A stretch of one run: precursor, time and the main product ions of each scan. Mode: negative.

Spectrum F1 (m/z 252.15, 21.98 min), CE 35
ions <- data.frame(Mz = c(210.096, 235.233),
  I = c(1000, 292))

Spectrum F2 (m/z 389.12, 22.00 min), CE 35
ions <- data.frame(Mz = c(143.114, 161.034, 162.028, 163.076, 179.090, 180.936, 230.988, 264.720, 303.092, 304.766, 341.026, 342.865, 344.960, 353.159, 361.001, 372.103),
  I = c(34, 449, 181, 412, 22, 64, 90, 78, 64, 21, 62, 1000, 87, 44, 31, 29))

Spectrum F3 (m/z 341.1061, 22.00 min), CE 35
ions <- data.frame(Mz = c(114.000, 161.025, 162.030, 179.948, 227.952, 237.952, 253.826, 270.216, 281.083, 296.308, 298.891, 325.092, 328.219),
  I = c(125, 569, 1000, 93, 361, 147, 771, 102, 221, 106, 850, 271, 123))

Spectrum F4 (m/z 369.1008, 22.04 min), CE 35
ions <- data.frame(Mz = c(323.134),
  I = c(1000))

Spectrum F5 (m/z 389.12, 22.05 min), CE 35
ions <- data.frame(Mz = c(160.985, 162.021, 163.055, 179.128, 180.985, 222.887, 280.945, 285.355, 300.288, 321.165, 325.795, 328.927, 342.723, 343.359, 345.324, 346.857, 361.165, 372.065),
  I = c(1000, 305, 350, 93, 65, 121, 51, 162, 171, 73, 44, 176, 897, 571, 243, 264, 95, 46))

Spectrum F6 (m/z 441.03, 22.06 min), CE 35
ions <- data.frame(Mz = c(222.863, 275.163, 293.168, 317.046, 321.037, 334.708, 335.334, 373.101, 374.966, 380.964, 394.970, 397.096, 403.010),
  I = c(26, 43, 52, 101, 135, 72, 67, 29, 58, 691, 1000, 517, 84))

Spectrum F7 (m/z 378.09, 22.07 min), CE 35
ions <- data.frame(Mz = c(155.197, 160.904, 161.887, 162.996, 179.030, 261.922, 263.758, 280.967, 331.926, 342.131, 360.012),
  I = c(238, 469, 580, 177, 107, 90, 276, 282, 321, 1000, 198))

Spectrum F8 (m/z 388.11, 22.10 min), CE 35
ions <- data.frame(Mz = c(161.013, 161.943, 179.020, 191.023, 250.101, 255.252, 264.223, 282.110, 341.190, 342.014),
  I = c(517, 389, 82, 53, 36, 36, 61, 52, 92, 1000))

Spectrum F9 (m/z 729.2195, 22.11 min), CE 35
ions <- data.frame(Mz = c(561.133, 609.014, 632.437, 679.715, 685.817),
  I = c(708, 426, 269, 1000, 384))

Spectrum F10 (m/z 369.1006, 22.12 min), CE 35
ions <- data.frame(Mz = c(323.216),
  I = c(1000))

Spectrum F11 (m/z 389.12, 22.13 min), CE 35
ions <- data.frame(Mz = c(143.077, 161.054, 162.056, 163.034, 178.787, 181.096, 192.821, 269.163, 286.821, 288.806, 292.964, 328.242, 341.773, 343.105, 344.959, 353.120, 368.943, 371.334),
  I = c(23, 261, 25, 224, 53, 64, 94, 78, 53, 26, 62, 36, 191, 1000, 25, 81, 22, 107))

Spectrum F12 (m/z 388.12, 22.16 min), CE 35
ions <- data.frame(Mz = c(161.087, 161.980, 179.079, 180.033, 252.001, 341.148, 342.002, 343.801, 352.220),
  I = c(510, 425, 57, 77, 20, 234, 1000, 28, 21))

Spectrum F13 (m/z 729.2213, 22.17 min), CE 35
ions <- data.frame(Mz = c(387.076, 567.261, 654.940, 669.039, 680.585, 698.566, 711.352),
  I = c(294, 510, 519, 920, 590, 663, 1000))

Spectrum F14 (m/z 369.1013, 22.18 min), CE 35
ions <- data.frame(Mz = c(323.228, 350.985),
  I = c(1000, 21))

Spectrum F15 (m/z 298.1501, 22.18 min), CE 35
ions <- data.frame(Mz = c(252.141, 254.103, 271.101),
  I = c(1000, 50, 21))

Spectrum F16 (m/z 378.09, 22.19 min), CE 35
ions <- data.frame(Mz = c(113.066, 115.038, 161.000, 161.947, 162.797, 178.898, 179.917, 236.137, 323.040, 330.063, 332.032, 334.173, 341.698, 342.303, 344.307),
  I = c(115, 161, 1000, 252, 135, 355, 122, 162, 152, 133, 501, 69, 46, 353, 182))

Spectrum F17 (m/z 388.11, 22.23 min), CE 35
ions <- data.frame(Mz = c(143.161, 160.999, 161.996, 179.049, 180.188, 184.211, 238.098, 290.118, 341.080, 342.074, 342.887, 344.883, 370.320),
  I = c(25, 391, 455, 51, 41, 28, 37, 31, 117, 1000, 47, 30, 73))

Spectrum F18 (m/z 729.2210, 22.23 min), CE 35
ions <- data.frame(Mz = c(609.209, 631.273, 637.153, 667.522, 669.816, 679.320),
  I = c(311, 272, 383, 1000, 409, 221))

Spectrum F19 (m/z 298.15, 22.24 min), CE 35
ions <- data.frame(Mz = c(252.168, 252.946, 281.216),
  I = c(1000, 43, 38))

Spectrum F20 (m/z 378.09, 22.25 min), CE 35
ions <- data.frame(Mz = c(143.842, 160.923, 161.967, 178.942, 180.172, 228.053, 263.066, 264.259, 280.277, 282.049, 286.011, 289.904, 331.810, 333.844, 341.957, 351.204, 360.357),
  I = c(146, 612, 1000, 178, 235, 146, 188, 83, 80, 89, 150, 66, 263, 218, 135, 185, 201))

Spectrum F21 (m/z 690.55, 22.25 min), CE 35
ions <- data.frame(Mz = c(437.183, 498.033, 534.977, 545.301, 568.371, 576.301, 631.887, 646.632, 655.030),
  I = c(237, 602, 1000, 237, 263, 199, 191, 375, 297))

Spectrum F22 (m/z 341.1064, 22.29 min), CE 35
ions <- data.frame(Mz = c(160.944, 177.111, 179.135, 243.222, 252.861, 281.113, 295.094, 295.962, 296.925, 297.701, 304.888, 313.201, 319.248, 323.317),
  I = c(1000, 35, 170, 52, 230, 75, 584, 51, 159, 92, 39, 100, 113, 495))

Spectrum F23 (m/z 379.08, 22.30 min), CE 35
ions <- data.frame(Mz = c(118.915, 124.883, 142.938, 161.027, 178.966, 289.302, 295.058, 299.208, 300.139, 333.062, 335.119, 359.172),
  I = c(42, 66, 55, 1000, 235, 60, 199, 51, 155, 31, 32, 34))

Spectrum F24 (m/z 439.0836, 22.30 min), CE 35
ions <- data.frame(Mz = c(253.249, 350.940, 355.227, 368.085, 376.217, 378.951, 392.221, 393.034, 395.087, 421.113),
  I = c(214, 60, 355, 156, 176, 627, 112, 229, 1000, 288))

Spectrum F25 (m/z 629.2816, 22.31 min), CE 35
ions <- data.frame(Mz = c(312.004, 368.058, 483.319),
  I = c(1000, 255, 658))

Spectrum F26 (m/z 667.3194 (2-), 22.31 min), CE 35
ions <- data.frame(Mz = c(481.334, 510.196, 521.230, 523.410, 524.795, 525.431, 552.363, 569.113, 594.099, 603.749, 643.312, 643.963, 649.653, 652.653, 658.584, 1015.637, 1033.697, 1159.200),
  I = c(126, 162, 149, 106, 107, 170, 265, 177, 256, 140, 333, 1000, 326, 381, 128, 253, 221, 120))

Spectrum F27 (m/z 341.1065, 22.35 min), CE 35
ions <- data.frame(Mz = c(160.999, 179.053, 217.062, 245.174, 249.195, 252.229, 268.950, 278.868, 295.179, 296.787, 302.931, 310.986, 323.139, 324.298),
  I = c(1000, 145, 257, 268, 76, 225, 298, 187, 468, 305, 275, 122, 688, 221))

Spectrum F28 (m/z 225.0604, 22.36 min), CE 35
ions <- data.frame(Mz = c(179.004, 206.895),
  I = c(1000, 72))

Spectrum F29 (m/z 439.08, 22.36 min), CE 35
ions <- data.frame(Mz = c(259.173, 303.161, 319.140, 321.389, 333.301, 364.137, 378.927, 392.960, 394.871, 420.885),
  I = c(94, 85, 335, 196, 225, 401, 189, 1000, 154, 708))

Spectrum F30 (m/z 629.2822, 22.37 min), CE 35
ions <- data.frame(Mz = c(223.015, 256.089, 351.346, 385.378, 465.206, 481.346, 483.328, 487.893, 496.663, 497.447, 514.235, 525.194, 560.603, 582.728, 590.413, 611.393, 612.302, 620.413),
  I = c(61, 42, 42, 60, 310, 61, 978, 55, 101, 60, 265, 58, 36, 83, 134, 1000, 472, 115))

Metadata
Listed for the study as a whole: food metagenome, blank sample
Mass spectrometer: LTQ-FT (Thermo Fisher Scientific)
This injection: organism: food metagenome; food: Liquid milk
Project: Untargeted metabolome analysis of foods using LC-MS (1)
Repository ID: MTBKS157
